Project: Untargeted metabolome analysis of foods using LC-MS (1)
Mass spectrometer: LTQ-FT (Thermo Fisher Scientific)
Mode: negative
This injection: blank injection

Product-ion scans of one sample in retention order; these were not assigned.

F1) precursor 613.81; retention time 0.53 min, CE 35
340.78[100]

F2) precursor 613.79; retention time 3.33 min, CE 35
606.65[100]

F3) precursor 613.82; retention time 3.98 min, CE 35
180.20[100]

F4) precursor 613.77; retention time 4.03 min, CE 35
335.85[100]

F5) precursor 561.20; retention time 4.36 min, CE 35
281.48[100]

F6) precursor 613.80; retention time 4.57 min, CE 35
255.21[100]

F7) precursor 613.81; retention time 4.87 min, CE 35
532.92[100]

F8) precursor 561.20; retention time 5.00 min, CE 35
526.32[100]

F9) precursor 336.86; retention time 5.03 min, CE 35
190.85[100],292.89[59],146.85[13],262.90[7]

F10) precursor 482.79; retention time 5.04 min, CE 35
336.77[100],190.96[5],292.89[4],438.80[4]

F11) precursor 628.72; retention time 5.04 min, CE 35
482.65[100],610.74[52],540.55[39],554.76[25],336.84[21],582.77[21],538.78[16],609.99[15],605.65[14],628.79[12],566.89[12],584.68[11],538.06[10],619.70[9],552.83[8],572.82[8],600.69[8],597.97[8],494.62[6],611.58[5],481.58[4],606.29[4]

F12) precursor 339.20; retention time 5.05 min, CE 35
294.90[100],320.83[12],190.90[11],295.89[10],248.88[10],192.92[9],292.78[8],321.89[7],250.84[4]

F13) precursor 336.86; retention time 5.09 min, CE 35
292.83[100],190.97[87],318.98[10],248.96[9],146.67[7],102.85[5],295.01[4]

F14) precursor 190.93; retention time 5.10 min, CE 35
146.88[100]

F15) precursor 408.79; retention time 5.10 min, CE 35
364.93[100],319.06[22],390.83[15],341.02[14],381.47[13],334.95[12],154.92[11],345.52[9],352.83[5]

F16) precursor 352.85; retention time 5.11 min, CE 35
262.88[100],308.91[15],190.78[12],218.93[10],306.93[5],344.51[5],334.80[4],264.65[4],324.74[4],333.28[3],322.79[3]

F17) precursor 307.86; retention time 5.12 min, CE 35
263.77[100],289.63[6]

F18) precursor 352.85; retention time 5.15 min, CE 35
262.80[100],308.79[12],264.85[12],190.88[7],307.00[4]

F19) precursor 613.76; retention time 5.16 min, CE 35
581.92[100],523.90[93],567.78[73],449.95[51],569.51[47],522.58[43],595.58[35],435.67[29],590.19[22],590.92[21]

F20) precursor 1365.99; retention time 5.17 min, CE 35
736.74[100]

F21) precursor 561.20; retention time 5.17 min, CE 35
551.60[100],517.03[73],537.25[67],499.64[48],515.66[39],471.86[29],516.40[29],470.01[25],537.87[19],542.84[16],514.49[15],455.84[14]

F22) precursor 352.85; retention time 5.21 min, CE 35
262.87[100],190.88[11],264.97[8],308.79[7],218.77[5]

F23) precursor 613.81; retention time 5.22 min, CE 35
523.69[100],567.90[61],590.68[55],581.74[55],552.67[40],362.14[33],595.99[30],367.98[28],577.46[26],539.70[18],479.65[12],557.63[10],589.12[9]

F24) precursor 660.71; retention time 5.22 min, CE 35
352.99[100],640.66[38],646.44[36],570.67[32],262.82[29],480.93[23],637.78[22],598.80[19],614.94[18],587.20[18],571.29[15],642.64[15],592.82[14],457.56[12],616.53[9]

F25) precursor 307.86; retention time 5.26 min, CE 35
263.86[100],290.01[12],262.03[7],217.80[3]

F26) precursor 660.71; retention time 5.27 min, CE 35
352.88[100],570.67[34],616.66[22],614.85[13],660.63[12],593.04[11],632.65[9],653.30[9],617.82[7],599.00[7],637.05[6],219.17[6],554.71[5],262.76[5],526.54[4],601.45[4]

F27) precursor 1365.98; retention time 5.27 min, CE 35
1284.26[100]

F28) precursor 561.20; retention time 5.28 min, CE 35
539.26[100],486.94[75],515.00[52],470.78[49],543.89[46],517.86[33],516.40[24],525.21[21],471.85[20],542.82[15],497.16[10],529.54[10],499.01[9]

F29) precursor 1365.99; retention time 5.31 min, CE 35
610.46[100]

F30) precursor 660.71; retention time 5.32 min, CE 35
352.98[100],607.27[53],644.69[49],464.70[41],616.61[36],554.78[31],623.88[25],614.41[24],637.49[21],218.70[20],387.15[19],570.94[16],262.70[12],628.33[8],516.56[5],642.62[4]
